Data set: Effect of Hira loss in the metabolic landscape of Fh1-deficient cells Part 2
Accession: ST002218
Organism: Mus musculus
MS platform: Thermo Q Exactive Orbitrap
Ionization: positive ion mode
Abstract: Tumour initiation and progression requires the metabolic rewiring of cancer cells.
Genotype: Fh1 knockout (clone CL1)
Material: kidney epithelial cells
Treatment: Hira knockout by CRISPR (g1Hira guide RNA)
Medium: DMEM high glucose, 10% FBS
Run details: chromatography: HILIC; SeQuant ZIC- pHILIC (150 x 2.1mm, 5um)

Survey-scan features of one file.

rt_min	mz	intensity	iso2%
10.59	241.154	4.9e5	-
10.59	157.170	4.6e5	-
10.59	224.186	3.6e5	-
10.59	217.107	2.7e5	-
10.59	100.112	2.5e5	-
10.59	240.142	2.4e5	-
10.59	304.161	2.2e5	-
10.59	328.186	2.2e5	-
10.59	123.040	2.0e5	-
10.59	234.043	2.0e5	-
10.59	295.033	1.7e5	-
10.59	731.053	1.7e5	-
10.59	329.159	1.6e5	-
10.59	268.103	1.6e5	-
10.59	332.185	1.5e5	-
10.59	73.065	1.4e5	-
10.59	245.149	1.4e5	-
10.61	230.186	7.4e5	-
10.61	100.076	5.1e5	-
10.61	168.044	2.3e5	-
10.61	163.054	1.9e5	-
10.61	122.027	1.7e5	-
10.61	191.128	1.4e5	-
10.61	365.207	1.3e5	-
10.63	462.157	1.2e6	10
10.63	196.080	3.4e5	-
10.63	142.086	2.5e5	-
10.63	82.052	2.4e5	-
10.63	822.432	2.0e5	-
10.63	731.163	1.9e5	-
10.63	311.123	1.8e5	-
10.63	84.064	1.6e5	-
10.63	288.225	1.5e5	-
10.66	329.174	7.2e5	-
10.66	101.060	6.8e5	-
10.66	235.634	4.8e5	-
10.66	383.217	2.8e5	-
10.66	158.154	2.2e5	-
10.66	731.387	1.5e5	-
10.66	177.054	1.4e5	-
10.66	222.170	1.4e5	-
10.68	333.569	6.3e5	-
10.68	688.113	5.5e5	-
10.68	212.129	3.2e5	-
10.68	377.552	2.6e5	-
10.68	288.074	2.5e5	-
10.68	111.075	2.1e5	-
10.68	99.055	1.9e5	-
10.68	405.172	1.7e5	-
10.68	89.071	1.6e5	-
10.68	266.123	1.4e5	-
10.68	237.169	1.4e5	-
10.68	470.260	1.4e5	-
10.70	270.148	8.2e5	-
10.70	215.094	7.7e5	-
10.70	401.195	3.1e5	-
10.70	391.284	2.7e5	-
10.70	74.014	1.5e5	-
10.70	402.040	1.5e5	-
10.70	288.149	1.4e5	-
10.70	329.091	1.4e5	-
10.72	88.039	9.3e5	-
10.72	212.103	8.3e5	-
10.72	98.984	6.6e5	-
10.72	350.121	6.5e5	-
10.72	212.112	4.6e5	-
10.72	382.200	3.6e5	-
10.72	117.066	3.4e5	-
10.72	212.075	3.0e5	-
10.72	235.154	2.3e5	-
10.72	157.097	2.2e5	-
10.72	228.123	1.8e5	-
10.74	120.065	1.1e6	-
10.74	276.155	3.3e5	-
10.74	888.816	3.1e5	-
10.74	117.091	1.8e5	-
10.74	686.097	1.7e5	-
10.74	130.159	1.6e5	-
10.74	261.155	1.5e5	-
10.74	521.336	1.5e5	-
10.76	213.094	1.2e6	-
10.76	655.153	3.3e5	-
10.76	74.060	2.5e5	-
10.76	168.069	2.4e5	-
10.76	344.227	2.3e5	-
10.76	351.113	2.3e5	-
10.76	323.144	2.0e5	-
10.76	152.049	1.6e5	-
10.78	136.062	1.5e6	-
10.78	389.177	5.2e5	-
10.78	146.980	3.7e5	-
10.78	204.134	3.3e5	-
10.78	399.145	2.1e5	-
10.78	111.066	2.1e5	-
10.80	244.165	7.6e5	-
10.80	830.101	6.3e5	-
10.80	212.178	5.2e5	-
10.80	298.096	4.7e5	-
10.80	469.070	4.5e5	-
10.80	219.097	4.2e5	-
10.80	524.057	2.8e5	-
10.80	84.042	2.7e5	-
10.80	136.589	2.4e5	-
10.80	107.047	2.0e5	-
10.80	317.137	1.8e5	-
10.80	344.182	1.7e5	-
10.82	118.061	1.2e6	-
10.82	542.068	9.1e5	-
10.82	308.237	4.7e5	-
10.82	73.790	4.6e5	-
10.82	428.036	4.1e5	-
10.82	388.254	4.1e5	-
10.82	361.172	3.8e5	-
10.82	73.789	3.5e5	-
10.82	149.117	2.4e5	-
10.84	272.172	1.4e6	-
10.84	76.021	6.7e5	-
10.84	889.106	3.9e5	-
10.84	290.080	3.1e5	-
10.84	279.159	3.0e5	-
10.84	212.127	2.7e5	-
10.84	142.032	2.5e5	-
10.84	124.059	2.2e5	-
10.84	107.070	1.9e5	-
10.84	122.081	1.8e5	-
10.86	162.022	8.0e5	-
10.86	77.022	7.2e5	-
10.86	400.244	5.1e5	-
10.86	291.065	4.9e5	-
10.86	501.168	3.2e5	-
10.86	332.006	3.2e5	-
10.86	132.102	2.8e5	-
10.86	177.033	2.6e5	-
10.86	316.161	2.5e5	-
10.88	245.059	5.5e5	-
10.88	829.964	3.7e5	-
10.88	446.187	3.0e5	-
10.88	131.107	2.5e5	-
10.88	173.021	2.0e5	-
10.90	473.119	5.8e5	-
10.90	306.075	4.0e5	-
10.90	346.031	3.0e5	-
10.90	829.900	2.6e5	-
10.90	151.096	2.2e5	-
10.90	439.210	1.9e5	-
10.92	136.589	7.8e5	-
10.92	144.982	7.3e5	-
10.92	130.045	4.3e5	-
10.92	150.076	3.2e5	-
10.92	419.188	3.0e5	-
10.92	212.011	2.9e5	-
10.92	160.097	2.6e5	-
10.92	100.021	2.5e5	-
10.92	174.992	2.1e5	-
10.92	130.091	1.6e5	-
10.95	198.052	1.6e6	-
10.95	148.054	1.5e6	-
10.95	131.034	5.9e5	-
10.95	431.119	4.2e5	-
10.95	738.201	3.0e5	-
10.95	242.059	1.7e5	-
10.97	149.057	9.7e5	-
10.97	333.176	8.4e5	-
10.97	830.230	5.1e5	-
10.97	391.182	4.0e5	-
10.97	238.045	3.3e5	-
10.97	189.087	2.8e5	-
10.97	778.345	2.4e5	-
10.99	359.148	1.4e6	-
10.99	889.321	3.8e5	-
10.99	545.129	3.2e5	-
10.99	329.193	3.1e5	-
10.99	131.047	2.7e5	-
10.99	172.060	2.7e5	-
10.99	550.285	2.0e5	-
11.01	288.253	2.3e5	-
11.01	130.065	2.2e5	-
11.03	246.079	8.6e5	-
11.03	309.129	4.8e5	-
11.03	346.047	4.0e5	-
11.03	175.071	2.6e5	-
11.03	136.112	2.5e5	-
11.03	212.064	2.2e5	-
11.03	237.170	1.5e5	-
11.05	637.156	9.0e5	-
11.05	212.106	8.3e5	-
11.05	246.156	4.6e5	-
11.05	276.195	4.5e5	-
11.05	830.778	4.2e5	-
11.05	391.193	3.9e5	-
11.05	541.161	3.4e5	-
11.05	404.236	3.3e5	-
11.05	276.166	2.9e5	-
11.05	164.092	2.9e5	-
11.05	313.175	2.5e5	-
11.05	301.187	2.3e5	-
11.05	380.130	2.3e5	-
11.05	536.165	1.7e5	-
11.07	767.105	6.9e5	-
11.07	205.143	3.4e5	-
11.07	520.333	2.4e5	-
11.07	157.097	2.1e5	-
11.07	191.111	1.8e5	-
11.07	288.225	1.5e5	-
11.09	830.945	1.5e6	-
11.09	365.105	1.3e6	-
11.09	84.044	1.3e6	-
11.09	399.129	5.4e5	-
11.09	767.258	5.0e5	-
11.09	650.207	4.5e5	-
11.09	304.114	4.3e5	-
11.09	166.086	2.1e5	-
11.09	347.170	2.0e5	-
11.11	263.087	1.4e6	-
11.11	513.139	1.0e6	-
11.11	139.015	2.8e5	-
11.11	309.137	1.5e5	-
11.13	219.174	6.0e5	-
11.13	831.446	5.2e5	-
11.13	247.048	3.0e5	-
11.15	306.130	3.8e5	-
11.15	674.222	2.0e5	-
11.15	86.095	1.5e5	-
11.17	79.021	1.4e6	-
11.17	184.026	1.0e6	-
11.17	184.117	7.7e5	-
11.19	156.042	1.3e6	-
11.19	104.107	7.7e5	-
11.19	80.972	4.3e5	-
11.21	560.216	2.5e5	-
11.23	91.784	4.1e5	-
11.26	339.108	1.4e6	-
11.26	768.122	1.1e6	-
11.26	367.115	1.1e6	-
11.26	367.120	8.7e5	-
11.26	86.095	5.8e5	-
11.26	166.026	5.2e5	-
11.26	305.252	5.0e5	-
11.26	98.983	4.3e5	-
11.26	144.065	1.9e5	-
11.28	120.102	1.6e6	-
11.28	389.121	1.1e6	-
11.28	831.364	9.8e5	-
11.28	377.150	7.3e5	-
11.28	118.086	7.0e5	-
11.28	86.096	6.6e5	-
11.30	184.113	9.6e5	-
11.30	767.412	7.5e5	-
11.30	184.021	5.1e5	-
11.30	71.072	4.2e5	-
11.30	91.988	1.9e5	-
11.32	184.053	1.5e6	-
11.32	396.164	1.4e6	-
11.32	830.864	1.2e6	-
11.32	162.076	7.3e5	-
11.32	184.033	5.9e5	-
11.32	139.015	2.6e5	-
11.34	425.044	8.6e5	-
11.34	184.124	5.2e5	-
11.34	476.161	3.9e5	-
11.34	354.179	1.6e5	-
11.36	242.077	5.3e5	-
11.36	397.157	5.0e5	-
11.36	767.178	4.5e5	-
11.36	242.126	3.5e5	-
11.36	263.054	3.2e5	-
11.36	127.039	3.0e5	-
11.36	264.047	2.8e5	-
11.36	731.236	2.7e5	-
11.38	184.104	8.3e5	-
11.38	212.083	4.0e5	-
11.38	345.106	3.6e5	-
11.38	702.265	3.4e5	-
11.38	342.139	3.3e5	-
11.40	831.030	1.5e6	-
11.40	74.096	8.7e5	-
11.40	145.049	6.7e5	-
11.40	213.122	2.4e5	-
11.40	526.190	2.2e5	-
11.42	456.201	1.1e6	-
11.42	650.207	6.1e5	-
11.42	184.055	5.2e5	-
11.42	285.119	4.8e5	-
11.42	296.116	3.0e5	-
11.42	195.123	2.5e5	-
11.42	97.028	2.5e5	-
11.44	548.171	1.1e6	-
11.44	767.259	6.7e5	-
11.44	672.189	2.2e5	-
11.44	381.079	2.1e5	-
11.44	208.163	2.0e5	-
11.46	707.221	9.5e5	-
11.46	830.778	6.9e5	-
11.46	204.087	5.3e5	-
11.46	219.097	4.7e5	-
11.46	446.186	3.6e5	-
11.46	136.112	2.6e5	-
11.46	131.107	2.3e5	-
11.46	166.086	2.0e5	-
11.46	237.169	1.7e5	-
11.48	513.139	7.4e5	-
11.48	417.143	3.5e5	-
11.48	249.108	2.8e5	-
11.50	384.115	1.4e6	-
11.50	576.193	8.1e5	-
11.50	247.092	2.1e5	-
11.50	207.059	1.8e5	-
11.50	113.107	1.5e5	-
11.53	185.071	1.3e6	-
11.53	582.210	8.6e5	-
11.53	205.143	3.1e5	-
11.53	222.029	1.8e5	-
11.53	473.138	1.7e5	-
11.53	329.159	1.6e5	-
11.55	79.021	1.4e6	-
11.55	610.232	7.0e5	-
11.55	184.007	6.0e5	-
11.55	157.170	4.3e5	-
11.55	383.217	3.2e5	-
11.55	196.080	2.7e5	-
11.55	74.060	2.5e5	-
11.55	82.053	1.9e5	-
11.55	354.123	1.7e5	-
11.55	146.081	1.5e5	-
11.55	172.097	1.5e5	-
11.55	139.018	1.3e5	-
11.57	831.280	1.2e6	-
11.57	298.096	6.6e5	-
11.57	90.055	4.7e5	-
11.57	141.113	3.6e5	-
11.57	767.030	3.1e5	-
11.57	148.080	2.7e5	-
11.57	833.030	2.3e5	-
11.57	184.028	1.6e5	-
11.57	129.066	1.5e5	-
11.59	146.027	6.8e5	-
11.59	212.105	5.4e5	-
11.59	282.118	3.3e5	-
11.59	615.174	2.4e5	-
11.59	84.044	2.1e5	-
11.59	351.041	1.9e5	-
11.61	348.070	1.3e6	-
11.61	205.082	1.3e6	-
11.61	271.103	5.2e5	-
11.61	767.104	4.0e5	-
11.61	302.063	2.1e5	-
11.61	767.489	2.1e5	-
11.63	378.069	5.0e5	-
11.63	195.003	3.8e5	-
11.63	246.079	3.0e5	-
11.63	359.007	2.4e5	-
11.63	246.108	2.3e5	-
11.63	235.154	1.8e5	-
11.63	356.087	1.4e5	-
11.65	767.334	6.5e5	-
11.65	355.011	5.4e5	-
11.65	414.163	3.2e5	-
11.65	111.066	2.1e5	-
11.65	839.295	2.0e5	-
11.65	667.343	1.9e5	-
11.65	332.185	1.5e5	-
11.67	442.185	1.4e6	-
11.67	767.181	5.6e5	-
11.67	531.136	3.1e5	-
11.67	357.008	2.5e5	-
11.67	401.195	2.0e5	-
11.67	86.096	1.7e5	-
11.67	256.166	1.6e5	-
11.67	97.040	1.5e5	-
11.67	112.087	1.3e5	-
11.69	184.144	3.8e5	-
11.69	888.783	2.4e5	-
11.69	303.177	2.3e5	-
11.69	748.296	1.7e5	-
11.69	128.071	1.6e5	-
11.69	365.207	1.3e5	-
11.71	330.073	1.5e6	-
11.71	250.093	5.3e5	-
11.71	161.128	4.1e5	-
11.71	184.002	3.0e5	-
11.71	129.139	2.7e5	-
11.71	541.161	2.3e5	-
11.71	771.004	2.0e5	-
11.71	689.202	1.9e5	-
11.73	484.207	1.0e6	-
11.73	689.047	8.2e5	-
11.73	814.147	5.4e5	-
11.73	275.171	4.4e5	-
11.73	270.148	4.3e5	-
11.73	456.185	3.4e5	-
11.73	445.164	3.1e5	-
11.73	715.932	2.4e5	-
11.73	160.097	2.2e5	-
11.73	216.066	1.9e5	-
11.73	831.615	1.9e5	-
11.73	561.196	1.7e5	-
11.75	262.151	1.5e6	-
11.75	244.079	8.4e5	-
11.75	325.043	6.5e5	-
11.75	250.051	5.8e5	-
